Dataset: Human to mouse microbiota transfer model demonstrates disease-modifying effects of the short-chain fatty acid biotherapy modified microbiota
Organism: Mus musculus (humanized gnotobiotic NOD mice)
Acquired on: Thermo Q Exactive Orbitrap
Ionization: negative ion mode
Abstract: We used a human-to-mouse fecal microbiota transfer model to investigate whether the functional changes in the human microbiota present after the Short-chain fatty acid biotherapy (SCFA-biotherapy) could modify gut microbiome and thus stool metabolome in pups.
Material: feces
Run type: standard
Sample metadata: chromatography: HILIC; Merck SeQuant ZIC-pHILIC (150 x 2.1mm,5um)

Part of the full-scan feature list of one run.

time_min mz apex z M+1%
11.52 99.045 4.7e4 - -
11.52 327.005 4.0e4 - -
11.52 92.066 4.0e4 - -
11.53 652.786 9.5e4 - -
11.53 124.002 9.2e4 - -
11.53 244.043 8.3e4 - -
11.53 207.945 7.7e4 - -
11.53 123.989 7.0e4 - -
11.53 758.750 5.8e4 - -
11.53 345.878 5.4e4 - -
11.53 280.904 4.5e4 - -
11.53 611.954 4.0e4 - -
11.55 458.828 1.2e5 - -
11.55 250.037 1.1e5 - -
11.55 540.809 1.1e5 - -
11.55 313.909 8.4e4 - -
11.55 235.121 6.9e4 - -
11.55 363.937 4.9e4 - -
11.56 159.037 1.3e5 - -
11.56 524.829 6.7e4 - -
11.56 485.846 6.2e4 - -
11.56 148.970 6.2e4 - -
11.56 250.145 5.6e4 - -
11.58 335.900 8.3e4 - -
11.58 406.857 5.2e4 - -
11.59 235.953 6.4e4 - -
11.59 597.386 4.2e4 - -
11.59 309.172 3.4e4 - -
11.61 821.713 7.2e4 - -
11.61 100.993 5.5e4 - -
11.61 752.733 5.3e4 - -
11.61 246.942 4.9e4 - -
11.61 392.854 4.8e4 - -
11.61 195.030 3.9e4 - -
11.61 265.148 3.4e4 - -
11.63 100.978 6.4e4 - -
11.63 1036.647 6.0e4 - -
11.63 788.733 5.0e4 - -
11.63 841.712 4.6e4 - -
11.63 140.934 3.4e4 - -
